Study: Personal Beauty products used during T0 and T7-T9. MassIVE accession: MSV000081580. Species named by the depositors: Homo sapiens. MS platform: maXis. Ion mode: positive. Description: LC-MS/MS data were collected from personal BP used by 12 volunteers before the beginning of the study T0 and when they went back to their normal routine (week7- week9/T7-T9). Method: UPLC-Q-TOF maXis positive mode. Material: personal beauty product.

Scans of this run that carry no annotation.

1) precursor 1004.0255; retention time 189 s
major, over 40%: 943.996 904.770 814.878 674.361 443.940 415.894 381.347 157.084
moderate, 10 to 40%: 944.993 944.067 931.479 873.015 794.565 616.714 588.080 529.074 465.152 225.095

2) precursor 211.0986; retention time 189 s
major, over 40%: 196.126 195.123 194.989 193.139 177.164 175.093 171.032 152.150 142.986 127.112 125.028 107.015
moderate, 10 to 40%: 188.854 188.098 177.983

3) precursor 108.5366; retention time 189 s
major, over 40%: 96.009 86.007
moderate, 10 to 40%: 93.890 87.002

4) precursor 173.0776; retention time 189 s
major, over 40%: 173.079
moderate, 10 to 40%: 156.141 154.071 150.009 149.939 145.155 138.068 131.931 114.091 109.109 106.993 99.044 84.957

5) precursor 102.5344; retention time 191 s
major, over 40%: 97.030 88.023 79.019
moderate, 10 to 40%: 100.032 91.028 84.957

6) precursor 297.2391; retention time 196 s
major, over 40%: 297.242 256.263 239.226 161.022
moderate, 10 to 40%: 279.156 276.287 258.255 257.256 244.238 239.132 239.080 201.043 181.083 159.136
minor, up to 10%: 99.113

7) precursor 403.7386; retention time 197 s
major, over 40%: 395.732 395.224 393.828 392.811 375.115 373.077 372.229 320.177 296.185 285.033 212.146 210.115 177.106 166.089 155.097 130.981 124.087 108.071

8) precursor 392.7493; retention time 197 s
major, over 40%: 392.744 340.220 312.898 265.115 234.966 199.128 179.123 177.138 175.035 133.085 121.028
moderate, 10 to 40%: 372.175 332.959 327.896 311.132 243.151 177.119 149.025

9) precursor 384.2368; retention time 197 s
major, over 40%: 285.174 283.173 205.166 183.144 155.094 138.169 133.087 102.068
moderate, 10 to 40%: 346.157 331.227 325.898 256.903 222.143 185.159 177.114 134.093 91.958 89.059

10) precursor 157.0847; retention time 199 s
major, over 40%: 157.083
moderate, 10 to 40%: 133.521
minor, up to 10%: 142.409

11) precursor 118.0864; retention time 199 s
major, over 40%: 118.086
moderate, 10 to 40%: 99.954

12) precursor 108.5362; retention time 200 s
major, over 40%: 96.013 91.009 87.005
moderate, 10 to 40%: 100.905 94.865

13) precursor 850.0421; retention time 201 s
major, over 40%: 850.046 809.001 808.001 226.051
moderate, 10 to 40%: 700.147 648.552 464.869 451.951 433.953 429.945 411.943 390.175 359.947 329.995 258.959 248.923 247.908 236.973

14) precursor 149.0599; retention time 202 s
major, over 40%: 149.058 130.960 116.547
moderate, 10 to 40%: 122.021
minor, up to 10%: 144.457

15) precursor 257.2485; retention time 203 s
major, over 40%: 257.252 239.148 219.017 216.199 109.101
moderate, 10 to 40%: 219.058 215.795 215.267 215.133

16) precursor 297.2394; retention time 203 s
major, over 40%: 297.240 257.244
moderate, 10 to 40%: 295.204 274.002 270.028 257.135 247.117 239.234 238.116 238.002 208.944 173.134

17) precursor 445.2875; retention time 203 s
major, over 40%: 439.255 437.771 436.776 428.257 420.231 414.849 408.287 375.211 210.132 210.112 169.113 166.092 135.094 133.085 103.037 102.062 89.057 87.052

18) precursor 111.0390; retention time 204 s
major, over 40%: 111.040 109.036 102.036 100.033 99.023 97.050 97.030 96.011 88.024 87.005 85.946 85.887 79.018
moderate, 10 to 40%: 99.006

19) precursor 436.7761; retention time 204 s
major, over 40%: 429.274 428.261 353.217 328.974 294.866 277.180 237.132 221.140 211.099 165.053 133.087 124.085 78.061
moderate, 10 to 40%: 374.969 371.214 307.873 179.131 159.003

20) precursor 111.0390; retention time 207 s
major, over 40%: 108.013 105.014 103.027 101.029 100.030 99.024 99.012 97.031 88.023
moderate, 10 to 40%: 87.005

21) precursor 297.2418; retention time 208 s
major, over 40%: 297.242 279.223 279.190 275.261 239.240 223.122
moderate, 10 to 40%: 295.163 257.241 257.139 256.887 245.158 239.126 239.006 237.221 223.029 161.121 161.018 129.052

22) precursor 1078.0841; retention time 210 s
major, over 40%: 157.083
moderate, 10 to 40%: 970.089 913.257 882.875 800.100 737.971 731.021 698.901 644.650 603.383 531.505 522.823 410.951
minor, up to 10%: 962.185 781.985 772.275 487.956 157.049

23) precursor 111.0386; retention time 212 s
major, over 40%: 99.530 99.013 98.512 97.027 90.524 82.995
moderate, 10 to 40%: 109.522 101.335 89.504

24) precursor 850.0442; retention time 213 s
major, over 40%: 809.021 808.003 684.887 471.964 454.037
moderate, 10 to 40%: 828.967 808.092 675.095 611.822 586.851 474.958 466.972 429.966 319.932 245.949 227.050 226.910 218.973

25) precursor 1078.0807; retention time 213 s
major, over 40%: 157.083
moderate, 10 to 40%: 957.659 945.333 943.977 902.058 871.207 828.121 800.922 702.885 664.537 588.615 555.778 548.542 548.198 470.915 426.789 158.087 154.100

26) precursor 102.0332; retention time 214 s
major, over 40%: 88.025 79.016
moderate, 10 to 40%: 97.029 75.061

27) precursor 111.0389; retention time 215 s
major, over 40%: 109.034 105.016 100.030 99.088 88.023 87.007
moderate, 10 to 40%: 96.003

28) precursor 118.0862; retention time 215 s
major, over 40%: 118.085
moderate, 10 to 40%: 118.104 118.039 117.966 117.151 117.052

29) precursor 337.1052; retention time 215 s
major, over 40%: 337.106 296.901
moderate, 10 to 40%: 321.068 319.303 309.889 278.012 254.148 173.092 129.070

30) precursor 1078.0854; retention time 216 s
major, over 40%: 157.084
moderate, 10 to 40%: 983.734 944.010 883.987 878.893 509.132 488.677 435.126 158.086 157.106
minor, up to 10%: 1061.028 1052.143 1014.220 882.356 705.438 463.088 354.878 159.992

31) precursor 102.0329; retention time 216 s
major, over 40%: 97.029 79.017
moderate, 10 to 40%: 100.032 94.110 91.026 88.019 84.964

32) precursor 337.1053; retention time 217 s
major, over 40%: 333.827 279.156 278.141 278.111 275.149 273.114 265.073 257.250 242.161 205.060 200.964 160.967 145.088 90.118
moderate, 10 to 40%: 211.119 211.096 107.071

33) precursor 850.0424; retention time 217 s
major, over 40%: 809.020 808.089 807.996 800.838 676.211 619.002 543.949 462.002 296.798 175.989 107.968
moderate, 10 to 40%: 675.978 583.965 563.953 372.997 269.020 227.926 157.086

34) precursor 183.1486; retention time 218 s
major, over 40%: 183.149 156.137
moderate, 10 to 40%: 165.059 162.016 161.975 160.073 159.969 157.141 155.999 141.959 137.096 132.977 119.089 100.072 97.968
minor, up to 10%: 179.006 157.064

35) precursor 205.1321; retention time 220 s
major, over 40%: 205.132 186.115 179.123 149.052 106.024
moderate, 10 to 40%: 180.998 178.974 134.013 101.059

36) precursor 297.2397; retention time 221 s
major, over 40%: 297.241 257.249 246.115 200.030 165.064 153.137
moderate, 10 to 40%: 268.834 258.261 257.024 240.240 239.237 197.077 196.977 120.161 97.105

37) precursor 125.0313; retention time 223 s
major, over 40%: 125.033 107.949 106.962 90.020 81.015
moderate, 10 to 40%: 97.007

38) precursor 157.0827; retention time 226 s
major, over 40%: 157.084
moderate, 10 to 40%: 139.006 133.050 118.844 116.994 111.007

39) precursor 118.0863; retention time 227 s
major, over 40%: 118.084
moderate, 10 to 40%: 101.281 96.302

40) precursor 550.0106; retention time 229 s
major, over 40%: 538.596 530.639 527.996 527.500 526.995 519.502 519.008 481.265 471.982 446.894 403.134 391.984 365.141 341.928 320.872 125.037 115.954
moderate, 10 to 40%: 396.987

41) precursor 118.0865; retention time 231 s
major, over 40%: 118.086
moderate, 10 to 40%: 118.013 117.970
minor, up to 10%: 118.143

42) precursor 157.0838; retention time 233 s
major, over 40%: 157.085
moderate, 10 to 40%: 138.052 133.050 129.020 126.960 115.037
minor, up to 10%: 116.994 91.928

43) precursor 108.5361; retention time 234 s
major, over 40%: 98.511
moderate, 10 to 40%: 100.145 98.012 97.515
minor, up to 10%: 106.531

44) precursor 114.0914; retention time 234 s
major, over 40%: 114.092

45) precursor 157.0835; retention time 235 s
major, over 40%: 157.084
moderate, 10 to 40%: 133.048 129.095 129.063 121.964 115.054 105.017
minor, up to 10%: 147.054 146.977 129.013 120.978 111.005 90.977

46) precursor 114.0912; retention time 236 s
major, over 40%: 114.092 98.040

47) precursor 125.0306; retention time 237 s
major, over 40%: 113.035
moderate, 10 to 40%: 86.178

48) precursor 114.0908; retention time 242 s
major, over 40%: 114.092
moderate, 10 to 40%: 114.126 114.108 113.963 113.096

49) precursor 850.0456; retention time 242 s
major, over 40%: 808.003 800.776 771.839 597.130 494.729 336.064 248.911 132.984
moderate, 10 to 40%: 809.040 647.050 557.875 455.118 411.939 409.948 400.906 393.193 370.984 234.960

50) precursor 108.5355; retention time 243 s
major, over 40%: 98.511
moderate, 10 to 40%: 105.534 97.513 87.002 78.000

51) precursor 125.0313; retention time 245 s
major, over 40%: 92.523 83.516

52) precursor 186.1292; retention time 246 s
major, over 40%: 186.128 163.114
moderate, 10 to 40%: 181.126 164.115 156.080 150.068 145.036 143.996 128.087 127.103
minor, up to 10%: 167.952 157.089 145.103 128.105 108.015 103.055 89.042 84.961

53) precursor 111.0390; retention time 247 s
major, over 40%: 111.038 109.042 108.017 100.032 99.013 97.029 88.023
moderate, 10 to 40%: 100.004 98.922 97.044

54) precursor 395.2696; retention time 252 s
major, over 40%: 118.085
moderate, 10 to 40%: 359.175 355.241 353.038 352.832 349.041 332.031 329.183 310.968 291.069 278.195 233.138 225.006 211.033 119.083 118.007 93.065
minor, up to 10%: 351.240

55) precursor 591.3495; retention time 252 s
major, over 40%: 278.191
moderate, 10 to 40%: 279.195 233.132 191.083
minor, up to 10%: 510.021 487.904 480.711 338.097 313.265 297.258 292.907 280.196 278.252 257.167 245.946 226.123 203.126 155.090

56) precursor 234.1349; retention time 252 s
major, over 40%: 234.137 218.110 203.090 179.089 117.072 105.072
moderate, 10 to 40%: 232.126 217.162 214.976 206.109 191.092 189.133 173.077 165.010 155.088 142.082 105.036 92.056

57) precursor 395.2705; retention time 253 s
major, over 40%: 118.087
moderate, 10 to 40%: 392.866 377.325 374.931 354.975 351.243 334.103 328.231 307.137 289.805 278.187 244.888 200.970 157.990 125.030 119.085 117.953 101.059

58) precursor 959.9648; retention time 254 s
major, over 40%: 959.962 785.358 299.930
moderate, 10 to 40%: 894.075 814.896 765.446 755.021 749.068 634.130 495.025 438.808 423.179 374.977 330.783 320.028 271.088 246.155 125.050

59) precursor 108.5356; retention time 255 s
major, over 40%: 99.013 98.512
moderate, 10 to 40%: 99.532 97.515 87.002

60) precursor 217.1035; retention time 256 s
major, over 40%: 217.101 201.156 173.087
moderate, 10 to 40%: 202.127 192.088 176.115 175.122 165.161 157.049 148.981 103.081 97.066

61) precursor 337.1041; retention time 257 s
major, over 40%: 337.104
moderate, 10 to 40%: 335.230 335.190 319.283 314.134 311.143 281.960 279.013 237.022 206.080 157.965 157.084 151.095
minor, up to 10%: 148.896

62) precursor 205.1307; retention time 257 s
major, over 40%: 205.127
moderate, 10 to 40%: 190.003 187.003 182.982 151.039 144.990

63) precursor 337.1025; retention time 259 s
major, over 40%: 337.105
moderate, 10 to 40%: 332.223 319.282 306.329 298.039 267.122 257.145 254.258 244.875 218.964 182.115 133.085 95.090
minor, up to 10%: 277.932 257.971 239.769 220.936

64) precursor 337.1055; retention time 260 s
major, over 40%: 337.101 297.248 271.032 83.086
moderate, 10 to 40%: 319.968 319.285 308.892 269.049 262.996 248.083 235.040 199.962 173.155 93.071 89.061

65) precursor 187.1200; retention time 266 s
major, over 40%: 187.122
moderate, 10 to 40%: 170.066 166.084 163.110 163.006 156.074 145.954 115.005
minor, up to 10%: 158.117

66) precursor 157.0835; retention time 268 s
major, over 40%: 157.082
moderate, 10 to 40%: 155.070 126.960 121.957 106.993 102.090 95.047

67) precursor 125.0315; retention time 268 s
major, over 40%: 125.077 125.050 125.033 124.089

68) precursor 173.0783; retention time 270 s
major, over 40%: 173.080 117.936 114.092
moderate, 10 to 40%: 161.060 137.098 99.080

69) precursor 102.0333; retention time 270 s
major, over 40%: 88.023 79.016
moderate, 10 to 40%: 97.025 91.025 88.107

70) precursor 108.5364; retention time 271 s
major, over 40%: 98.511
moderate, 10 to 40%: 97.527 96.006
minor, up to 10%: 101.835

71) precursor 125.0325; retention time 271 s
major, over 40%: 125.030 113.043 110.979

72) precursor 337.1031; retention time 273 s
major, over 40%: 337.100
moderate, 10 to 40%: 319.282 316.973 313.131 311.139 279.166 279.100 229.128 217.085 194.981 184.030

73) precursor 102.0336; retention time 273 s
major, over 40%: 97.028 88.021 79.018
minor, up to 10%: 98.906 79.101

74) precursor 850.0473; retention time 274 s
major, over 40%: 809.024 808.976 807.994 685.084 638.653 611.570 495.277 486.258 321.916 319.051 318.919 233.901
moderate, 10 to 40%: 694.028 514.736 458.168 379.018 372.927 302.991
